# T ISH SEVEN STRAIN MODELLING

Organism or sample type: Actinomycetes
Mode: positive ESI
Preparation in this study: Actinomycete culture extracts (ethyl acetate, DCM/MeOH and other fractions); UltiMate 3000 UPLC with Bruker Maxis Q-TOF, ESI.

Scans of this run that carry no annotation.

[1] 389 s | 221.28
73.59 13
82.99 4
87.39 8
98.36 3
131.85 2
183.48 3
184.22 3
196.55 10
196.63 33
196.71 9
202.00 57
221.29 100

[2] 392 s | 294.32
73.59 12
82.99 5
87.39 7
138.00 3
150.09 3
154.91 2
167.15 3
183.55 4
184.43 3
190.13 2
196.54 9
196.62 33
196.70 11
202.00 57
221.30 100
294.34 40

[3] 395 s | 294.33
82.99 5
87.36 3
87.39 7
87.41 3
102.64 2
151.05 2
156.31 3
172.82 2
183.33 3
183.55 4
183.62 3
189.81 3
196.49 3
196.54 10
196.58 8
196.62 33
196.67 5
196.70 11
201.91 17
202.00 58
202.08 15
209.24 3
213.07 3
221.30 100
221.32 9
267.07 2
294.30 45
294.33 14

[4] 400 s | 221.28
55.90 3
57.01 2
73.58 13
78.12 3
81.41 3
82.99 6
87.39 7
87.41 4
104.35 3
119.65 3
141.87 2
176.01 2
183.55 3
189.84 2
196.55 10
196.58 10
196.63 32
196.66 5
196.67 7
196.71 11
196.72 3
201.18 3
201.92 15
202.00 56
202.08 15
202.16 3
221.28 100
221.32 3

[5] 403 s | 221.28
63.07 2
73.57 7
73.57 11
73.58 8
82.99 6
87.37 4
87.39 7
87.41 3
92.39 2
102.87 3
120.10 2
124.02 2
129.25 3
175.06 2
196.49 4
196.54 11
196.58 8
196.62 32
196.65 3
196.67 8
196.70 10
201.92 14
201.96 2
202.00 57
202.04 2
202.08 14
216.91 3
221.28 100

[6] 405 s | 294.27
73.57 15
82.99 5
87.39 6
89.55 3
96.60 3
102.57 2
107.91 2
114.00 2
127.08 2
138.76 3
183.55 5
196.54 11
196.62 31
196.70 9
201.92 15
202.00 56
202.08 15
221.29 100
228.07 2
276.70 2
294.27 46

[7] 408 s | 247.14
69.00 3
73.58 3
73.59 16
82.99 6
87.37 4
87.39 6
120.08 12
133.56 2
140.50 3
145.24 3
145.40 3
172.70 3
179.94 2
196.53 2
196.55 11
196.58 8
196.63 34
196.68 6
196.71 11
201.92 15
202.00 57
202.08 15
219.15 23
219.42 3
221.28 100

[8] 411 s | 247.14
64.32 3
67.10 3
73.59 17
82.99 6
85.10 2
87.39 6
89.94 3
120.08 11
190.19 2
196.55 11
196.63 31
196.71 11
202.00 56
219.15 21
221.29 100

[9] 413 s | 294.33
82.99 6
87.04 2
87.39 5
87.41 5
91.28 3
96.76 3
140.55 3
144.90 2
149.73 3
157.89 2
196.54 12
196.62 31
196.70 11
201.92 16
202.00 56
220.82 3
221.28 100
235.28 3
294.33 43

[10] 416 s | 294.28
82.99 7
84.21 2
87.36 3
87.39 6
92.34 2
101.19 3
139.97 2
141.76 2
186.89 2
196.53 4
196.54 10
196.57 8
196.62 32
196.65 3
196.67 7
196.70 10
196.78 3
201.92 14
202.00 57
202.08 15
202.36 3
221.28 100
221.37 3
238.53 3
294.26 14
294.28 44

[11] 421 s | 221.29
59.90 2
67.88 2
71.99 2
73.58 17
81.06 3
82.99 6
87.39 5
88.93 2
97.26 3
103.99 2
169.54 3
196.55 8
196.63 31
196.71 8
201.92 17
202.00 57
202.08 14
208.95 2
217.73 3
221.29 100

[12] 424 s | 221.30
71.39 3
73.58 11
82.99 5
87.39 6
138.01 2
183.56 3
188.16 2
196.55 10
196.62 34
196.70 11
202.00 58
208.04 3
221.28 100

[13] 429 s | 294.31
73.58 16
76.54 3
78.99 2
80.37 2
82.99 7
87.39 9
105.90 2
190.35 3
196.55 9
196.63 31
196.71 10
202.00 54
221.29 100
244.20 3
294.32 48

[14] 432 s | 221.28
61.92 3
73.58 11
78.68 3
82.99 7
87.39 8
90.88 2
102.97 3
107.15 2
114.10 3
125.11 3
125.96 2
183.35 3
196.55 10
196.63 31
196.71 10
196.76 4
202.00 57
202.08 15
216.00 2
221.27 100

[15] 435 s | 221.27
64.00 3
65.91 3
73.57 7
73.57 15
73.58 3
83.00 6
87.37 4
87.39 6
87.41 3
88.58 3
100.24 3
119.15 3
132.07 2
140.04 2
140.52 3
153.92 2
173.97 2
196.55 10
196.58 8
196.60 4
196.63 34
196.68 5
196.71 10
201.92 16
202.00 56
202.09 15
221.28 100
221.30 4

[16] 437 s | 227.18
60.00 2
73.57 4
73.58 16
73.58 5
82.99 7
87.37 4
87.39 6
87.41 4
89.96 3
91.19 3
118.85 3
154.16 3
160.49 3
182.15 15
196.35 3
196.54 10
196.58 5
196.62 32
196.65 3
196.67 6
196.70 9
196.72 3
199.18 16
201.92 16
202.00 56
202.08 16
221.28 100
221.79 3

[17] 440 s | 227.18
50.00 2
61.04 3
66.92 2
73.57 7
73.57 14
82.99 5
87.37 4
87.39 8
87.41 3
100.97 2
126.62 3
182.15 10
183.57 3
196.53 3
196.55 11
196.58 9
196.59 5
196.63 34
196.68 4
196.71 9
196.72 3
199.18 12
201.92 16
202.00 57
202.09 15
204.08 3
221.26 7
221.29 100

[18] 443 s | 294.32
73.58 18
81.99 3
82.99 7
87.39 7
147.18 2
161.05 2
182.85 3
183.57 4
185.23 2
196.55 13
196.63 32
196.71 10
196.79 3
202.00 56
209.10 2
221.28 100
254.66 3
259.02 2
294.32 49
294.39 4

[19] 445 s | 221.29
73.58 15
76.92 2
77.73 3
81.85 3
82.99 6
87.39 6
89.96 2
111.38 3
135.94 3
180.92 2
196.55 10
196.63 32
196.71 11
202.00 56
221.29 100

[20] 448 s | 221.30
73.58 11
82.99 6
84.97 3
87.39 8
89.93 3
93.98 2
108.11 2
134.96 3
182.93 3
183.58 3
196.54 10
196.63 32
196.71 10
201.92 14
202.00 57
221.29 100

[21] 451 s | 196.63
54.90 8
55.32 49
62.47 8
70.99 8
73.58 20
73.59 42
82.99 14
87.36 10
87.39 17
87.41 12
103.97 8
113.00 8
150.13 7
183.65 11
185.39 8
196.49 12
196.54 30
196.57 25
196.62 100
196.66 10
196.67 15
196.70 31
196.78 9

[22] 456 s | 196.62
55.32 51
70.99 8
73.58 33
82.99 18
87.39 23
174.91 7
196.55 31
196.62 100
196.70 29

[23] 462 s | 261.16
73.58 5
73.59 15
73.59 5
73.60 3
82.99 5
87.39 7
87.41 3
120.08 10
167.71 3
170.98 3
182.94 3
196.50 3
196.54 10
196.58 9
196.62 33
196.66 4
196.67 6
196.70 11
201.92 16
202.00 57
202.08 14
202.17 4
216.14 10
221.28 100
221.32 3
221.42 3
233.17 11
258.20 3

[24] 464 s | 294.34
73.59 15
78.10 2
82.99 6
84.92 3
87.39 6
91.01 2
106.63 2
178.19 3
196.55 12
196.63 33
196.71 11
201.92 16
202.00 58
221.29 100
234.99 2
241.30 2
250.22 3
294.35 48

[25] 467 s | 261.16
70.41 2
73.57 9
73.58 14
73.58 6
82.99 7
87.39 6
87.41 3
120.08 9
122.10 2
139.69 3
143.23 2
188.14 3
190.84 3
196.50 3
196.52 2
196.55 9
196.58 9
196.63 32
196.68 5
196.71 10
201.91 16
202.00 57
202.08 14
216.14 5
221.28 100
221.32 2
233.16 19
258.00 3

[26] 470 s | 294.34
73.59 12
75.17 3
82.99 6
87.39 7
173.45 2
182.95 3
183.54 3
196.55 10
196.63 33
196.71 9
202.00 57
219.57 2
221.30 100
229.35 3
285.78 3
294.36 45

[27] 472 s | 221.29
55.90 3
68.06 2
73.58 13
82.99 4
84.09 2
87.39 7
124.35 3
148.00 3
161.72 3
171.09 2
196.55 9
196.63 31
196.71 10
202.00 58
221.29 100

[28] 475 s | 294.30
73.57 15
74.37 3
78.92 2
82.00 3
82.99 4
87.39 6
87.41 3
114.80 3
196.55 10
196.63 31
196.71 9
202.00 56
221.28 100
227.84 2
294.29 45

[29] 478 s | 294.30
73.57 13
82.99 5
87.39 6
130.13 2
159.70 3
167.81 3
183.54 3
183.68 3
196.55 9
196.63 33
196.71 9
202.00 56
202.08 17
221.29 100
234.04 2
257.32 2
269.56 3
294.27 45

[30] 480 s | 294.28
73.57 14
82.08 3
83.00 5
87.37 3
87.39 6
101.45 2
140.20 2
155.81 3
183.60 3
196.50 3
196.53 3
196.55 11
196.58 8
196.63 32
196.65 3
196.67 6
196.70 10
201.91 16
202.00 55
202.08 16
202.16 4
221.30 100
221.33 3
249.28 3
291.97 2
294.27 47
